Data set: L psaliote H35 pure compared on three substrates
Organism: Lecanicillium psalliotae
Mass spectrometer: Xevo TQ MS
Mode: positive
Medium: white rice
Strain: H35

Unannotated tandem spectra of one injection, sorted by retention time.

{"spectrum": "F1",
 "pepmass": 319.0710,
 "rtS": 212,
 "peak_list": [[178.0497, 62], [190.0513, 57], [193.0454, 7], [206.0175, 9], [237.0323, 11], [238.0060, 12], [239.0867, 28], [279.0399, 9], [279.0736, 9], [279.1201, 100], [280.1275, 8], [287.0867, 12], [303.1150, 9], [304.1861, 7]]}

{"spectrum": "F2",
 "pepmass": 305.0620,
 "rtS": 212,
 "peak_list": [[136.0618, 20], [204.0009, 19], [225.0743, 11], [230.1164, 9], [245.0455, 8], [259.0746, 41], [263.2050, 8], [264.0913, 8], [265.0270, 21], [267.0268, 23], [286.1780, 15], [288.1681, 13], [288.1944, 100], [289.1938, 16]]}

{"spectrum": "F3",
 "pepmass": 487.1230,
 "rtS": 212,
 "peak_list": [[145.0283, 44], [163.0405, 99], [177.0555, 66], [228.1161, 40], [368.1205, 34], [409.1272, 32], [427.1319, 47], [428.1298, 100], [441.1970, 61], [443.1252, 40], [445.1444, 61], [447.1363, 64], [452.1785, 31], [469.2073, 32]]}

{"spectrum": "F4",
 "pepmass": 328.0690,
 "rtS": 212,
 "peak_list": [[98.0451, 42], [204.9935, 37], [236.9518, 31], [246.0203, 40], [250.0050, 32], [251.0861, 45], [269.0937, 100], [271.0256, 37], [287.0946, 68], [288.0228, 65], [289.0316, 60], [289.0460, 38], [290.0123, 48], [291.0197, 33]]}

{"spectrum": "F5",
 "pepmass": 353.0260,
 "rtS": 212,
 "peak_list": [[235.0544, 21], [254.8665, 21], [257.1085, 19], [275.1238, 56], [277.1023, 43], [293.0223, 16], [293.0995, 17], [301.0971, 34], [307.1106, 49], [308.1033, 16], [313.1060, 23], [315.1056, 20], [319.1096, 39], [337.1230, 100]]}

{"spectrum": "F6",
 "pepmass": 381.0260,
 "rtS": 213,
 "peak_list": [[177.0596, 49], [179.0188, 50], [247.0514, 44], [293.0900, 56], [294.0891, 63], [299.0413, 53], [322.0670, 47], [329.0931, 87], [337.1220, 100], [340.0630, 58], [341.0909, 98], [363.1134, 42], [365.1240, 81], [367.0610, 40]]}

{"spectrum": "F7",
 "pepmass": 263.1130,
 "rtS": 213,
 "peak_list": [[162.0328, 16], [182.9050, 28], [185.0408, 23], [203.9993, 39], [221.0373, 30], [222.0358, 18], [223.0568, 50], [224.0559, 18], [225.0711, 30], [231.9889, 42], [232.0045, 32], [246.1855, 25], [247.0137, 26], [248.1649, 100]]}

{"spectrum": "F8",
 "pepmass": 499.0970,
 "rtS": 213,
 "peak_list": [[163.0386, 4], [177.0522, 5], [303.2125, 5], [457.1951, 6], [458.1062, 4], [463.1447, 100], [464.1457, 27], [465.1488, 8], [481.1401, 14], [481.1610, 14], [482.1166, 5], [482.1373, 4], [482.1615, 12], [483.2187, 4]]}

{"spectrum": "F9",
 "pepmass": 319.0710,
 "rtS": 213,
 "peak_list": [[178.0508, 18], [239.0856, 87], [240.0881, 13], [257.0941, 17], [277.1467, 22], [279.0777, 14], [279.1188, 83], [280.1214, 16], [284.1634, 13], [291.1714, 100], [301.1082, 40], [302.1111, 17], [303.1192, 35], [304.1923, 13]]}

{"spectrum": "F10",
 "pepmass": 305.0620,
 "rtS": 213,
 "peak_list": [[148.0768, 3], [162.0925, 6], [213.0721, 5], [223.0543, 5], [251.0841, 4], [257.0924, 8], [267.0834, 4], [269.0977, 18], [270.1844, 5], [287.1080, 21], [288.1953, 100], [289.2000, 23], [289.2293, 5], [290.2055, 7]]}

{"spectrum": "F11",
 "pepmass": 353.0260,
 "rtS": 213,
 "peak_list": [[191.0627, 23], [231.1384, 23], [257.1131, 13], [275.1214, 69], [277.1030, 46], [295.1096, 20], [301.1025, 64], [312.0978, 18], [313.0995, 12], [314.0890, 17], [315.1141, 14], [319.1093, 58], [337.1205, 100], [338.1263, 22]]}

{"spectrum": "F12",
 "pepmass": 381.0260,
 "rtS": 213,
 "peak_list": [[231.1386, 29], [259.1353, 37], [285.1072, 34], [301.0927, 40], [303.1161, 32], [311.0872, 18], [329.0924, 92], [339.0552, 20], [347.1027, 32], [347.1164, 16], [365.1145, 100], [365.1304, 28], [365.1509, 17], [366.1904, 38]]}

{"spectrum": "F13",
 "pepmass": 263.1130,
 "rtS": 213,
 "peak_list": [[81.0662, 17], [203.0636, 16], [221.0394, 15], [221.0766, 16], [222.0225, 26], [223.0208, 14], [223.0527, 88], [225.0710, 29], [226.0695, 23], [226.1023, 31], [244.1135, 100], [245.0358, 17], [245.1108, 14], [248.1624, 33]]}

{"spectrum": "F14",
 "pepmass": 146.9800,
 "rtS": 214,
 "peak_list": [[77.0359, 21], [91.0513, 23], [97.0106, 38], [103.0576, 85], [105.0405, 25], [105.0749, 32], [117.0330, 20], [117.0622, 53], [119.0878, 33], [120.0434, 100], [120.0529, 42], [121.0481, 18], [128.0561, 19], [130.0308, 18]]}

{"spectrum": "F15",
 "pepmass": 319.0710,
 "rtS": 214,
 "peak_list": [[102.0907, 26], [239.0703, 54], [239.0868, 88], [257.1035, 27], [259.0898, 31], [259.1458, 44], [277.1436, 77], [279.0822, 31], [279.1189, 81], [291.1718, 66], [301.1034, 100], [302.1055, 26], [303.1154, 43], [305.0923, 34]]}

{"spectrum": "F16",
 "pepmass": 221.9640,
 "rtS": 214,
 "peak_list": [[97.9687, 36], [141.9601, 10], [142.9039, 8], [160.0399, 7], [163.0342, 6], [176.0165, 9], [178.0504, 18], [180.0048, 8], [181.0447, 9], [183.0595, 100], [184.0620, 8], [188.0342, 19], [201.0712, 17], [204.0121, 41]]}

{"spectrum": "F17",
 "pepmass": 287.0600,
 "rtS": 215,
 "peak_list": [[197.0741, 6], [206.9092, 2], [227.0855, 100], [228.0882, 20], [245.0956, 18], [245.1162, 2], [246.0986, 3], [251.0511, 2], [251.0875, 2], [257.0946, 3], [268.1169, 3], [269.0956, 7]]}

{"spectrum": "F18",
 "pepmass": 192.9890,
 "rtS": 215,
 "peak_list": [[72.9393, 42], [111.9697, 24], [113.9642, 100], [113.9715, 29], [132.0410, 17], [133.0350, 44], [133.1029, 17], [151.0582, 31], [152.0502, 19], [153.0144, 25], [153.0441, 16], [155.0267, 26], [165.0717, 30], [176.0742, 17]]}

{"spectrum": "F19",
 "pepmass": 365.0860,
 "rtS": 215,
 "peak_list": [[175.0368, 15], [227.0881, 20], [250.0526, 15], [287.1619, 17], [305.1693, 15], [319.0618, 14], [323.0971, 13], [323.1796, 100], [324.1802, 21], [327.0826, 17], [335.0547, 17], [349.0640, 15], [349.1615, 30], [351.0893, 45]]}

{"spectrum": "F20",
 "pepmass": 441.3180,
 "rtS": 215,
 "peak_list": [[177.0600, 7], [193.0592, 6], [223.0672, 7], [227.0832, 7], [240.1249, 7], [241.0747, 100], [242.0757, 10], [244.1472, 13], [244.1627, 11], [256.0447, 6], [394.1807, 9], [395.2066, 7], [403.1753, 7], [423.1945, 8]]}

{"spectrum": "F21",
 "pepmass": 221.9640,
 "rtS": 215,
 "peak_list": [[97.9686, 29], [141.9596, 16], [142.9082, 8], [148.0210, 5], [163.0312, 6], [165.0505, 8], [176.0187, 4], [181.0329, 4], [181.0439, 10], [183.0601, 100], [183.9295, 8], [184.0610, 6], [201.0695, 22], [204.0122, 9]]}

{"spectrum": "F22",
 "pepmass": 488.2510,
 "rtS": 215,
 "peak_list": [[102.0916, 22], [117.0355, 10], [120.0795, 15], [127.0362, 14], [145.0301, 37], [163.0397, 100], [164.0403, 17], [259.0852, 9], [267.0310, 8], [274.1301, 15], [280.0057, 9], [285.0392, 12], [287.1073, 9], [488.2531, 12]]}

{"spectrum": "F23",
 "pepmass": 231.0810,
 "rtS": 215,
 "peak_list": [[131.0285, 69], [148.9090, 95], [157.1054, 48], [171.0616, 100], [185.1321, 89], [189.0180, 75], [189.1283, 61], [191.0281, 70], [192.0254, 51], [193.0437, 67], [198.1093, 50], [203.0784, 73], [217.0451, 55], [231.0811, 56]]}

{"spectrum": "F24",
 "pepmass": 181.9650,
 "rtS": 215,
 "peak_list": [[89.0335, 19], [97.9677, 75], [98.9617, 100], [98.9733, 23], [100.9581, 26], [115.9807, 17], [117.0342, 24], [139.9906, 85], [140.0486, 25], [141.9804, 35], [143.0293, 38], [145.0285, 28], [165.0648, 27], [167.0056, 24]]}

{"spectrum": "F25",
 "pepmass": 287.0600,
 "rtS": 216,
 "peak_list": [[155.0754, 5], [165.0199, 5], [197.0725, 7], [227.0853, 100], [228.0908, 14], [245.0933, 17], [246.0106, 8], [247.0226, 4], [250.0046, 5], [250.0792, 4], [251.0504, 9], [259.0503, 4], [268.1049, 3], [268.1158, 6]]}

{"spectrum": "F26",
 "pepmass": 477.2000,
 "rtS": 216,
 "peak_list": [[177.0589, 17], [201.0683, 13], [251.0528, 19], [398.7491, 15], [421.2268, 15], [432.1756, 11], [439.2359, 100], [439.2968, 11], [443.2039, 12], [459.1201, 28], [461.2000, 25], [461.2205, 36], [463.1528, 10], [463.1935, 21]]}

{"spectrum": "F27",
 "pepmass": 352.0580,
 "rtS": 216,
 "peak_list": [[144.0473, 38], [197.0439, 21], [289.0962, 36], [299.2111, 22], [311.0702, 29], [311.0944, 22], [311.1451, 42], [315.1219, 21], [317.2120, 26], [319.1458, 29], [334.2007, 22], [335.1461, 24], [337.1063, 27], [337.1584, 100]]}

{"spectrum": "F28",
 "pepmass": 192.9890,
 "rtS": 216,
 "peak_list": [[72.9361, 43], [111.9678, 27], [113.9662, 92], [123.0411, 22], [133.0334, 64], [151.0349, 29], [151.9991, 79], [152.0078, 100], [153.0505, 31], [161.0249, 40], [170.0168, 37], [179.0322, 81], [181.1124, 36], [182.1078, 36]]}

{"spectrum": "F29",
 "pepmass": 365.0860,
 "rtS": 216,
 "peak_list": [[145.0280, 38], [238.0211, 39], [239.0126, 57], [246.0136, 61], [279.0537, 38], [285.0526, 52], [323.1734, 59], [326.0767, 93], [332.1149, 45], [347.1002, 90], [348.2148, 48], [349.1519, 100], [349.2015, 87], [351.0779, 61]]}

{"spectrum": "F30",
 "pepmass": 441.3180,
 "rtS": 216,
 "peak_list": [[145.0275, 15], [177.0565, 14], [362.0380, 7], [365.0201, 8], [380.0455, 100], [381.0467, 12], [385.0849, 9], [395.0704, 16], [396.0740, 6], [398.0582, 12], [399.0629, 8], [401.1185, 10], [403.1328, 7], [427.0942, 9]]}

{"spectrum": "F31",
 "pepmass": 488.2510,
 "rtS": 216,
 "peak_list": [[145.0268, 52], [163.0375, 51], [177.0519, 64], [239.0823, 57], [257.0930, 61], [299.1055, 54], [349.1959, 100], [365.2263, 67], [367.2083, 49], [391.2055, 45], [409.2179, 74], [411.2089, 44], [444.1541, 43], [488.2456, 56]]}

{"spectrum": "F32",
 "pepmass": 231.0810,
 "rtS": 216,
 "peak_list": [[149.0205, 47], [171.0593, 25], [173.0952, 27], [175.9989, 29], [189.0123, 44], [190.0095, 31], [191.0281, 100], [191.9050, 37], [193.0072, 75], [193.0428, 34], [194.0100, 26], [203.0899, 26], [215.0869, 35], [215.1404, 44]]}

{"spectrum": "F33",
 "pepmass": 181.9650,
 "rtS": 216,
 "peak_list": [[89.0379, 13], [97.9684, 53], [98.9620, 56], [100.9597, 30], [117.0336, 77], [139.9895, 24], [141.9612, 15], [141.9833, 16], [143.0766, 11], [145.0288, 100], [145.1023, 12], [166.0763, 11], [167.0854, 11], [168.0917, 13]]}

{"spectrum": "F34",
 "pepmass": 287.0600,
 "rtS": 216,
 "peak_list": [[188.0030, 19], [204.0016, 41], [204.9782, 13], [205.0029, 25], [206.0150, 31], [218.0172, 22], [227.0798, 12], [246.0094, 86], [247.0168, 47], [248.0279, 12], [249.0742, 25], [250.0050, 100], [268.1072, 13], [274.2151, 23]]}

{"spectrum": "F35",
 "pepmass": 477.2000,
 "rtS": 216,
 "peak_list": [[145.0289, 37], [177.0557, 49], [231.9788, 17], [325.2011, 22], [380.0465, 96], [395.0641, 23], [396.0709, 18], [398.0571, 100], [417.1582, 19], [422.0063, 20], [440.0358, 47], [458.0927, 17], [460.1470, 18], [462.1930, 18]]}

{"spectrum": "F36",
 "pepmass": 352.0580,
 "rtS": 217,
 "peak_list": [[293.0617, 59], [299.2027, 100], [311.0479, 60], [312.0808, 49], [317.2067, 100], [318.2122, 48], [319.0588, 96], [319.1459, 60], [320.0597, 58], [323.0908, 68], [335.0712, 67], [335.1813, 52], [337.1640, 43], [337.2110, 87]]}

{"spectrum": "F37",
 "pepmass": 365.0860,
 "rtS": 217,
 "peak_list": [[246.0106, 45], [250.1287, 79], [307.1409, 46], [320.0881, 39], [326.0776, 55], [326.9597, 38], [327.0731, 50], [328.0370, 79], [335.0411, 46], [347.1667, 73], [348.1672, 53], [349.0708, 94], [349.1974, 100], [354.0702, 54]]}

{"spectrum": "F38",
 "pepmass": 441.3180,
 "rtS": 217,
 "peak_list": [[117.0334, 5], [145.0284, 15], [177.0549, 20], [336.0536, 6], [362.0343, 8], [365.0220, 11], [380.0463, 100], [381.0504, 18], [382.0524, 5], [395.0719, 21], [396.0738, 6], [398.0586, 11], [399.0583, 9], [400.0489, 6]]}

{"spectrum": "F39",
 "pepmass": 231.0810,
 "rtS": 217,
 "peak_list": [[137.0593, 25], [148.9076, 35], [149.0120, 28], [171.9931, 24], [176.0165, 23], [189.0020, 34], [189.0556, 38], [191.0269, 47], [191.9964, 25], [192.0370, 23], [193.0075, 31], [193.0459, 100], [194.0111, 29], [202.0390, 28]]}

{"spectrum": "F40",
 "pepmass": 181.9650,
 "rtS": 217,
 "peak_list": [[97.9680, 28], [98.9615, 46], [100.9545, 26], [117.0341, 71], [139.9876, 27], [141.9579, 29], [141.9806, 27], [145.0281, 100], [155.0832, 21], [158.0624, 26], [166.0751, 25], [167.0141, 17], [167.0848, 31], [168.0944, 26]]}

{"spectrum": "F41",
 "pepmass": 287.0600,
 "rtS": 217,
 "peak_list": [[160.0076, 23], [188.9837, 17], [203.9978, 52], [206.0168, 51], [206.9703, 16], [211.1464, 27], [214.1599, 18], [228.1019, 17], [242.1072, 17], [246.0085, 56], [247.0137, 71], [250.0045, 100], [268.1269, 17], [273.1814, 18]]}

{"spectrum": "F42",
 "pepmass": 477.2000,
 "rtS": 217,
 "peak_list": [[145.0286, 55], [177.0542, 61], [238.0506, 43], [283.1218, 25], [325.2031, 38], [332.1341, 32], [380.0445, 100], [381.9164, 32], [395.0635, 37], [398.0547, 74], [431.1395, 30], [433.1872, 27], [443.1898, 35], [477.1953, 30]]}

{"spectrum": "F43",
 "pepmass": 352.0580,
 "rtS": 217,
 "peak_list": [[255.8697, 10], [256.0935, 8], [275.1490, 8], [287.2032, 10], [291.1144, 20], [303.1135, 100], [304.1138, 19], [311.1422, 11], [315.1952, 18], [321.1249, 11], [333.2089, 19], [334.2012, 14], [335.1407, 43], [336.1399, 9]]}

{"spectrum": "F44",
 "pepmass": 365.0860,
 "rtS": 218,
 "peak_list": [[279.0471, 42], [285.0649, 39], [305.0687, 37], [307.1520, 66], [315.1951, 100], [323.1480, 34], [333.0860, 46], [333.2004, 35], [347.1034, 39], [347.1743, 39], [348.1738, 62], [349.0549, 34], [349.1753, 46], [351.2123, 39]]}

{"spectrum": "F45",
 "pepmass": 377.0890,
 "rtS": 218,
 "peak_list": [[71.0771, 14], [177.0498, 10], [197.0412, 9], [313.1087, 10], [321.1610, 10], [334.0890, 9], [334.1057, 9], [337.0243, 10], [338.1622, 12], [343.0975, 11], [344.0823, 12], [359.1063, 100], [359.9000, 10], [360.1073, 33]]}

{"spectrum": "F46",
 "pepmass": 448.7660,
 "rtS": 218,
 "peak_list": [[102.0910, 54], [159.0599, 38], [177.0553, 35], [216.1232, 100], [241.1665, 30], [298.1670, 98], [298.6841, 20], [341.7167, 34], [402.1456, 39], [413.0802, 36], [431.0965, 22], [431.1211, 38], [432.1292, 24], [434.1764, 23]]}

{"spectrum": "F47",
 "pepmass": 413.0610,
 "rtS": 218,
 "peak_list": [[171.0667, 39], [326.1292, 57], [347.0369, 46], [349.0473, 36], [365.0220, 47], [372.1287, 58], [373.2038, 82], [374.0358, 41], [375.1349, 35], [375.1822, 37], [375.2102, 100], [380.0457, 100], [381.0524, 36], [397.0889, 43]]}

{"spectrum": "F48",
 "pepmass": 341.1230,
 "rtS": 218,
 "peak_list": [[123.1180, 4], [201.0687, 4], [217.0641, 4], [281.0989, 4], [293.1325, 3], [297.0444, 3], [301.0701, 7], [305.1324, 100], [306.1158, 4], [306.1346, 16], [323.1426, 40], [324.1445, 7], [324.1739, 9], [325.2148, 3]]}

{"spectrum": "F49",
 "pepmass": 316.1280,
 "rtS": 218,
 "peak_list": [[130.0678, 5], [157.0749, 13], [158.0612, 6], [171.1144, 15], [175.0795, 9], [175.0917, 5], [183.1130, 7], [243.1495, 16], [270.1576, 39], [271.1629, 11], [288.1725, 8], [297.1787, 6], [298.1541, 100], [299.1566, 16]]}

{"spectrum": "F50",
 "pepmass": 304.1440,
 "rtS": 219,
 "peak_list": [[136.0562, 28], [136.0660, 35], [167.1537, 19], [225.0675, 21], [259.0737, 85], [263.0840, 18], [264.9952, 19], [265.0976, 20], [267.0841, 44], [286.1498, 33], [288.1959, 100], [289.1790, 20], [289.1953, 19], [304.1401, 35]]}

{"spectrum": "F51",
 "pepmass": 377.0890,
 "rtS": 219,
 "peak_list": [[113.9766, 28], [145.0301, 34], [177.0535, 34], [268.0920, 30], [273.1143, 29], [289.0393, 29], [303.1216, 37], [319.1490, 30], [333.1577, 100], [359.1031, 57], [359.1393, 42], [360.2266, 34], [361.1515, 64], [362.1572, 48]]}

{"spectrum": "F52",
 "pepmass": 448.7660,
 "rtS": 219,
 "peak_list": [[216.1192, 100], [298.1640, 97], [312.1820, 57], [342.1347, 54], [373.1510, 61], [382.7506, 54], [388.0453, 75], [389.1210, 51], [403.1614, 66], [407.1171, 56], [431.1090, 52], [433.2409, 88], [434.0998, 49], [434.1735, 53]]}

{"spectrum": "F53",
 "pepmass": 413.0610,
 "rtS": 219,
 "peak_list": [[153.0208, 31], [223.1454, 89], [225.0719, 36], [303.1523, 52], [344.1049, 35], [372.1498, 59], [373.1964, 38], [374.0825, 41], [375.1722, 78], [375.2140, 100], [394.3635, 49], [395.1776, 38], [397.0790, 39], [397.1718, 33]]}

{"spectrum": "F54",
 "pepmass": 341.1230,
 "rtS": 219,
 "peak_list": [[169.0752, 11], [241.0024, 10], [241.2039, 12], [281.0985, 15], [295.1198, 9], [299.1011, 13], [301.0684, 34], [302.0919, 10], [305.1324, 100], [306.1234, 10], [306.1414, 12], [323.1292, 16], [323.1481, 34], [324.1421, 15]]}

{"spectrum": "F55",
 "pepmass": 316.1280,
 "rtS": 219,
 "peak_list": [[241.0960, 20], [243.1518, 21], [255.1786, 21], [269.0954, 27], [270.1604, 32], [273.0403, 22], [279.0289, 20], [279.0897, 36], [292.1038, 26], [297.1256, 27], [298.1562, 100], [299.1614, 40], [302.0516, 25], [302.1735, 29]]}

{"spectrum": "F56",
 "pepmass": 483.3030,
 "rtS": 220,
 "peak_list": [[102.0924, 17], [123.1135, 30], [163.0413, 16], [302.1926, 22], [302.2029, 13], [323.0948, 33], [324.1081, 16], [367.2265, 14], [423.0986, 18], [423.1471, 18], [441.3083, 13], [445.1444, 17], [467.2736, 15], [483.3014, 100]]}

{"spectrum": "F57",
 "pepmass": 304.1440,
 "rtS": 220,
 "peak_list": [[204.9438, 29], [205.9433, 15], [206.9218, 84], [220.9864, 14], [222.9559, 14], [224.9330, 25], [225.0691, 21], [238.9960, 12], [247.9498, 20], [259.0762, 11], [266.0956, 31], [286.1645, 13], [288.1956, 100], [289.1952, 17]]}

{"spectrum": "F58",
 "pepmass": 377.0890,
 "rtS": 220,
 "peak_list": [[195.0799, 15], [220.9859, 14], [315.0665, 28], [316.0652, 14], [317.1634, 14], [331.1035, 19], [335.1857, 17], [336.9436, 15], [339.0479, 100], [340.0474, 21], [361.1205, 26], [361.2050, 14], [363.0314, 14], [363.1814, 18]]}

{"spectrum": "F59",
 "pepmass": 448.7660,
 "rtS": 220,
 "peak_list": [[99.0464, 56], [202.1127, 62], [303.1092, 74], [317.3198, 51], [367.1203, 58], [378.1795, 53], [407.1223, 64], [407.9326, 76], [408.1201, 57], [430.1968, 51], [431.1125, 100], [432.1530, 58], [433.2056, 64], [433.2500, 80]]}

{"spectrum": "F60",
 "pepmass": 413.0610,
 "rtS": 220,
 "peak_list": [[67.0558, 47], [243.0760, 64], [267.2139, 73], [325.0071, 43], [325.1227, 50], [352.9790, 42], [354.9713, 100], [367.0465, 94], [369.0294, 63], [373.1639, 50], [379.1009, 44], [388.1539, 52], [397.1315, 45], [398.1268, 91]]}

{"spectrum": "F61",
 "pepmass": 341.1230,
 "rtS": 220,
 "peak_list": [[151.0394, 18], [269.0983, 18], [297.1022, 17], [299.0939, 18], [301.0862, 22], [309.0880, 19], [310.9478, 100], [323.1501, 26], [324.9966, 18], [325.0529, 25], [326.1372, 32], [327.0856, 28], [327.1056, 24], [341.1243, 18]]}

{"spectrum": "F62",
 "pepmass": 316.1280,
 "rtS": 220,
 "peak_list": [[183.1140, 47], [201.9007, 52], [237.0228, 72], [238.9269, 61], [269.0919, 71], [270.1168, 70], [271.1569, 54], [276.0400, 47], [279.0788, 45], [287.1945, 73], [289.1680, 47], [298.1657, 49], [299.0958, 100], [302.0471, 48]]}

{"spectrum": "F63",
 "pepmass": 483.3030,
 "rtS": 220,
 "peak_list": [[56.0191, 5], [163.0404, 6], [181.0496, 7], [297.1158, 7], [322.0944, 6], [323.0900, 100], [324.0916, 13], [340.0997, 5], [352.2191, 5], [398.0192, 6], [422.1585, 7], [440.1579, 6], [441.0517, 14], [483.3006, 8]]}

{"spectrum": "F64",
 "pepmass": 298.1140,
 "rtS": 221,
 "peak_list": [[169.0998, 65], [212.0696, 47], [214.0894, 61], [239.1763, 47], [241.1939, 60], [253.0962, 100], [257.0979, 70], [257.9843, 55], [259.0092, 73], [260.0549, 65], [281.0956, 60], [283.1060, 52], [283.2037, 57], [298.1117, 48]]}

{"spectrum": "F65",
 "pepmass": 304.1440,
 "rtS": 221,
 "peak_list": [[204.9408, 39], [206.9232, 100], [207.9225, 9], [220.9879, 25], [222.9531, 16], [222.9705, 11], [224.9304, 22], [238.9978, 16], [245.9682, 14], [247.9462, 26], [265.9699, 11], [266.0996, 11], [266.9929, 14], [288.1948, 42]]}

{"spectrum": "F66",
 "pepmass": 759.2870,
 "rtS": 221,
 "peak_list": [[291.0510, 43], [323.0940, 73], [324.0876, 48], [349.0792, 46], [365.0834, 37], [380.0876, 41], [393.0420, 38], [497.1639, 37], [553.1201, 70], [553.3165, 55], [554.1326, 100], [571.5198, 46], [596.1813, 46], [715.2417, 37]]}

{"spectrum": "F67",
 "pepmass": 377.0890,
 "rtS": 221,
 "peak_list": [[144.0492, 14], [177.0553, 36], [221.0839, 16], [251.0391, 16], [263.0359, 13], [278.1371, 26], [281.0455, 32], [319.9776, 14], [333.1602, 100], [337.1061, 15], [341.0277, 14], [360.1682, 16], [361.1595, 29], [362.2368, 31]]}

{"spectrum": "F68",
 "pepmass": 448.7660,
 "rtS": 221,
 "peak_list": [[163.0389, 72], [241.1114, 19], [251.0860, 37], [269.0967, 66], [283.1154, 72], [366.0513, 19], [399.1110, 24], [403.1954, 18], [412.0371, 25], [417.1129, 42], [431.1095, 100], [431.1903, 43], [433.1719, 19], [434.2117, 27]]}

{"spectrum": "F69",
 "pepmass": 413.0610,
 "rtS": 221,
 "peak_list": [[120.0813, 76], [212.1092, 65], [242.0414, 54], [269.1278, 57], [298.1681, 100], [331.1513, 54], [370.1294, 46], [371.1272, 69], [375.1785, 45], [380.1307, 46], [389.1401, 95], [395.1319, 76], [395.1764, 58], [399.1158, 49]]}

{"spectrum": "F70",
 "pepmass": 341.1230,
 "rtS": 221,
 "peak_list": [[120.0813, 36], [191.0124, 38], [206.0977, 37], [263.0328, 100], [265.0913, 68], [281.0471, 75], [282.0445, 43], [295.1207, 37], [299.0549, 85], [299.1545, 52], [301.0745, 61], [303.0448, 38], [310.2434, 40], [323.1017, 48]]}

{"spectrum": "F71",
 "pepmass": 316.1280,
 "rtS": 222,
 "peak_list": [[225.1073, 42], [235.0949, 6], [237.0612, 6], [241.0988, 10], [251.0890, 7], [255.0757, 5], [261.0753, 14], [269.0959, 86], [270.0995, 15], [279.0830, 100], [285.1565, 6], [297.0883, 30], [298.1343, 5], [304.0768, 6]]}

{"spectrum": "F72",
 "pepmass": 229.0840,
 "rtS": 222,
 "peak_list": [[126.0579, 39], [148.9061, 42], [159.1188, 59], [187.0732, 47], [187.1157, 41], [188.0813, 48], [189.0497, 100], [191.0267, 53], [196.0610, 39], [201.1641, 61], [212.0502, 43], [213.1223, 40], [214.1821, 39], [215.0730, 50]]}

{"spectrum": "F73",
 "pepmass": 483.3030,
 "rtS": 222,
 "peak_list": [[102.0926, 35], [120.0822, 10], [123.1175, 19], [135.0436, 12], [163.0397, 33], [184.1304, 12], [184.1710, 10], [265.0811, 9], [323.0906, 100], [324.0942, 18], [340.1663, 7], [467.0158, 7], [467.1703, 8], [483.3033, 11]]}

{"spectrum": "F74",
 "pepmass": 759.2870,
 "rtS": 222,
 "peak_list": [[127.0426, 100], [170.0219, 26], [323.0940, 80], [324.0945, 64], [335.0942, 31], [383.1869, 37], [437.0565, 28], [535.2220, 36], [553.1364, 35], [560.2474, 35], [560.2679, 93], [573.1370, 27], [740.2399, 55], [743.2648, 31]]}

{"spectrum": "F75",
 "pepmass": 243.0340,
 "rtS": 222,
 "peak_list": [[145.0756, 6], [170.0717, 8], [172.0877, 90], [173.0901, 11], [198.0664, 100], [199.0681, 10], [200.0819, 20], [216.0765, 7], [226.0613, 7]]}

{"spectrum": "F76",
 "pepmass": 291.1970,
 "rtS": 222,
 "peak_list": [[144.0436, 15], [162.0575, 7], [209.0483, 6], [213.0695, 18], [233.0778, 9], [251.0495, 7], [251.0838, 44], [253.0714, 9], [253.0981, 11], [254.0966, 100], [265.0924, 9], [274.2167, 94], [275.2176, 18], [291.1949, 91]]}

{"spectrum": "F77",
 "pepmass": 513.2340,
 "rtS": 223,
 "peak_list": [[117.0664, 14], [145.0305, 16], [177.0527, 31], [269.0951, 19], [323.0843, 27], [387.2115, 18], [415.2059, 16], [449.1991, 40], [449.2196, 48], [450.2161, 14], [459.1978, 59], [477.2065, 100], [478.2171, 28], [495.2175, 20]]}

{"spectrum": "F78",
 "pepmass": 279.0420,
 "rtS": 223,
 "peak_list": [[195.0231, 21], [201.0457, 78], [202.0485, 6], [223.0550, 100], [224.0601, 9], [237.0337, 5], [239.0504, 4], [239.0864, 20], [240.0805, 6], [241.0659, 62], [241.0996, 13], [264.0341, 5]]}

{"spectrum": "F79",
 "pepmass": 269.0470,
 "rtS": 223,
 "peak_list": [[125.0961, 4], [169.0780, 5], [195.0223, 11], [195.0311, 4], [195.0612, 5], [213.0712, 22], [223.0548, 24], [227.1880, 4], [228.0531, 4], [231.0812, 13], [251.0905, 5], [253.0977, 4], [254.0965, 100], [255.0982, 5]]}

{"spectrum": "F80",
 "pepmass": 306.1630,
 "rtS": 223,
 "peak_list": [[136.0657, 17], [223.0515, 17], [224.0190, 19], [225.0220, 37], [227.0582, 100], [257.0908, 18], [265.1018, 18], [267.0747, 27], [267.1161, 20], [268.1047, 20], [269.1031, 24], [288.1985, 54], [289.1924, 19], [291.1132, 46]]}

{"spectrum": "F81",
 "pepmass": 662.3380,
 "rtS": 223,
 "peak_list": [[130.0702, 35], [177.0541, 64], [189.1558, 30], [439.1247, 43], [444.0086, 49], [455.0763, 71], [473.0975, 69], [494.0972, 32], [580.2612, 43], [584.2950, 42], [594.1938, 53], [625.6537, 38], [626.2551, 48], [645.3520, 100]]}

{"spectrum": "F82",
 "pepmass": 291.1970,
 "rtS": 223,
 "peak_list": [[169.0822, 2], [209.0441, 4], [213.0706, 16], [251.0456, 4], [251.0818, 4], [253.1003, 3], [254.0963, 100], [263.1038, 5], [274.2170, 7], [291.1947, 18]]}

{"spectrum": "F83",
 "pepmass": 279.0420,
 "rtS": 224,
 "peak_list": [[125.0623, 6], [185.0373, 4], [195.0239, 32], [201.0462, 67], [202.0452, 5], [202.0563, 4], [205.0433, 4], [223.0542, 100], [224.0577, 8], [239.0855, 70], [240.0845, 8], [241.0641, 87], [242.0681, 5], [257.0961, 6]]}

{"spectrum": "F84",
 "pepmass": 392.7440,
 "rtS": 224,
 "peak_list": [[102.0923, 8], [163.9809, 5], [213.0693, 12], [223.0927, 9], [231.0776, 21], [319.1433, 20], [331.1625, 6], [333.1634, 7], [337.1590, 100], [351.1756, 9], [355.1723, 71], [374.1912, 9], [375.1592, 6], [376.1902, 6]]}

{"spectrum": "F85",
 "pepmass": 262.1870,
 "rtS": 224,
 "peak_list": [[120.0798, 100], [149.0945, 14], [179.0641, 23], [185.1288, 15], [187.1180, 11], [195.0566, 11], [203.1444, 12], [205.0421, 19], [221.0829, 12], [223.0569, 69], [239.0892, 13], [245.0403, 15], [245.1561, 37], [246.1796, 13]]}

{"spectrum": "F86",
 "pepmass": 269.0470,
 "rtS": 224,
 "peak_list": [[169.0831, 3], [181.1162, 3], [183.1339, 3], [195.0230, 10], [195.0619, 3], [213.0661, 20], [213.0793, 8], [223.0539, 10], [223.0821, 6], [227.0872, 3], [231.0784, 9], [251.0522, 3], [254.0973, 100], [255.0977, 7]]}

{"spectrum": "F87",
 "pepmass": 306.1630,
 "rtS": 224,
 "peak_list": [[172.0397, 29], [209.0512, 25], [225.0220, 59], [227.0388, 37], [227.0583, 100], [227.0878, 19], [249.1255, 22], [260.2008, 18], [267.0871, 26], [287.1955, 31], [288.1789, 32], [288.2001, 96], [289.2025, 43], [291.1150, 21]]}

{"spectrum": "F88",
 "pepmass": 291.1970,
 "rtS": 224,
 "peak_list": [[105.0751, 3], [120.0782, 4], [169.0834, 3], [193.0650, 3], [209.0476, 7], [213.0665, 14], [213.0817, 4], [231.0798, 3], [249.1275, 3], [253.1011, 5], [254.0977, 100], [274.2163, 8], [277.1032, 4], [291.1955, 15]]}

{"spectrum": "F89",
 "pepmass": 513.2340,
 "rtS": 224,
 "peak_list": [[102.0882, 17], [102.0962, 11], [120.0821, 100], [121.0855, 16], [177.0558, 9], [214.1437, 12], [262.1127, 15], [262.1272, 17], [302.1988, 8], [316.0368, 52], [323.0844, 21], [323.0963, 9], [352.0779, 8], [510.1896, 11]]}

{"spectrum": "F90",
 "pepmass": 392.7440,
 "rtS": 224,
 "peak_list": [[265.0066, 50], [321.0677, 45], [328.0620, 83], [334.1111, 42], [337.1542, 81], [349.0462, 46], [351.1781, 54], [353.1971, 44], [355.1689, 100], [357.1771, 82], [358.1891, 60], [376.1966, 58], [377.1511, 57], [377.2347, 52]]}

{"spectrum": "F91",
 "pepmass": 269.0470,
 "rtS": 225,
 "peak_list": [[145.0988, 5], [195.0232, 4], [211.1452, 5], [213.0699, 27], [213.1275, 5], [214.0800, 4], [223.0529, 11], [223.1154, 7], [225.1639, 6], [227.1501, 5], [231.0793, 7], [240.1865, 5], [254.0950, 100], [255.1024, 5]]}
